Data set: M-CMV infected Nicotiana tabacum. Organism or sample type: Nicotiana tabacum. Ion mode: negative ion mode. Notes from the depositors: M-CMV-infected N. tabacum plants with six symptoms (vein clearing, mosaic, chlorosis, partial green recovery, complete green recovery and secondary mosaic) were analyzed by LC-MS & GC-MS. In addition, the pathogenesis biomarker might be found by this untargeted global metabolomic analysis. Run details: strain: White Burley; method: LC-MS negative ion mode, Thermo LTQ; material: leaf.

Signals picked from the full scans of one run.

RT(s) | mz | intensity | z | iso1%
350 | 120.0 | 1.3e3 | - | -
350 | 999.4 | 1.3e3 | - | -
350 | 250.3 | 1.2e3 | - | -
350 | 386.7 | 1.0e3 | - | -
351 | 862.8 | 4.5e3 | 1 | 80
351 | 805.2 | 3.2e3 | - | -
351 | 449.6 | 2.3e3 | - | -
351 | 977.4 | 1.9e3 | 1 | 49
351 | 168.2 | 1.7e3 | - | -
351 | 505.5 | 1.4e3 | - | -
351 | 947.9 | 1.4e3 | - | -
351 | 465.6 | 1.3e3 | - | -
351 | 943.4 | 3.7e3 | 1 | 92
351 | 919.0 | 3.5e3 | 1 | 40
351 | 768.5 | 2.1e3 | - | -
351 | 516.3 | 1.7e3 | - | -
351 | 897.7 | 9.0e2 | - | -
352 | 781.5 | 3.3e3 | - | -
352 | 654.8 | 3.1e3 | - | -
352 | 685.1 | 2.0e3 | - | -
352 | 785.5 | 1.5e3 | - | -
352 | 291.5 | 1.4e3 | - | -
352 | 569.9 | 1.3e3 | - | -
352 | 390.4 | 1.2e3 | - | -
352 | 688.6 | 3.6e3 | - | -
352 | 869.6 | 3.6e3 | - | -
352 | 819.9 | 2.5e3 | - | -
352 | 153.1 | 2.5e3 | - | -
352 | 353.8 | 2.4e3 | - | -
352 | 780.6 | 1.7e3 | - | -
352 | 881.3 | 1.5e3 | - | -
352 | 191.2 | 1.3e3 | - | -
352 | 796.6 | 1.1e3 | - | -
352 | 551.4 | 1.1e3 | - | -
352 | 972.8 | 9.3e2 | - | -
353 | 485.2 | 4.4e3 | - | -
353 | 369.5 | 3.4e3 | - | -
353 | 959.5 | 3.2e3 | - | -
353 | 814.5 | 3.0e3 | - | -
353 | 593.8 | 2.6e3 | - | -
353 | 597.4 | 2.5e3 | - | -
353 | 679.5 | 2.3e3 | - | -
353 | 856.4 | 2.2e3 | - | -
353 | 946.6 | 1.7e3 | - | -
353 | 866.7 | 1.6e3 | - | -
353 | 905.6 | 1.6e3 | - | -
353 | 981.3 | 1.0e3 | - | -
353 | 253.4 | 4.3e3 | - | -
353 | 787.9 | 3.9e3 | - | -
353 | 485.4 | 3.6e3 | - | -
353 | 128.1 | 1.8e3 | - | -
353 | 539.6 | 1.8e3 | - | -
353 | 908.4 | 1.5e3 | - | -
353 | 786.6 | 1.4e3 | - | -
353 | 563.8 | 1.1e3 | - | -
353 | 553.2 | 1.1e3 | - | -
353 | 487.5 | 1.0e3 | - | -
353 | 164.2 | 3.8e3 | - | -
353 | 805.5 | 2.9e3 | - | -
353 | 327.5 | 2.7e3 | - | -
353 | 198.2 | 2.3e3 | - | -
353 | 922.5 | 1.9e3 | - | -
353 | 989.0 | 1.8e3 | - | -
353 | 507.5 | 1.7e3 | - | -
353 | 678.8 | 1.4e3 | - | -
353 | 944.8 | 1.3e3 | - | -
353 | 387.4 | 1.1e3 | - | -
353 | 983.7 | 1.1e3 | - | -
353 | 303.5 | 7.3e2 | - | -
354 | 943.0 | 3.5e3 | - | -
354 | 815.8 | 2.4e3 | - | -
354 | 824.8 | 1.9e3 | - | -
354 | 687.7 | 1.7e3 | - | -
354 | 226.3 | 1.3e3 | - | -
354 | 267.4 | 1.1e3 | - | -
354 | 592.7 | 4.7e3 | - | -
354 | 767.5 | 4.3e3 | - | -
354 | 753.5 | 4.2e3 | - | -
354 | 727.7 | 3.6e3 | 1 | 46
354 | 667.5 | 3.2e3 | - | -
354 | 857.8 | 2.7e3 | - | -
354 | 652.8 | 2.4e3 | - | -
354 | 381.5 | 2.4e3 | - | -
354 | 125.1 | 2.1e3 | - | -
354 | 770.8 | 1.9e3 | - | -
354 | 891.3 | 1.8e3 | - | -
354 | 935.4 | 1.5e3 | - | -
354 | 926.4 | 1.5e3 | - | -
354 | 111.0 | 1.5e3 | - | -
354 | 655.8 | 1.5e3 | - | -
354 | 305.5 | 1.3e3 | - | -
354 | 382.6 | 1.3e3 | - | -
354 | 903.7 | 1.3e3 | - | -
354 | 962.6 | 1.2e3 | - | -
354 | 120.1 | 9.4e2 | - | -
355 | 682.8 | 3.2e3 | - | -
355 | 537.6 | 3.1e3 | - | -
355 | 461.6 | 3.1e3 | - | -
355 | 924.5 | 3.0e3 | - | -
355 | 636.6 | 2.9e3 | - | -
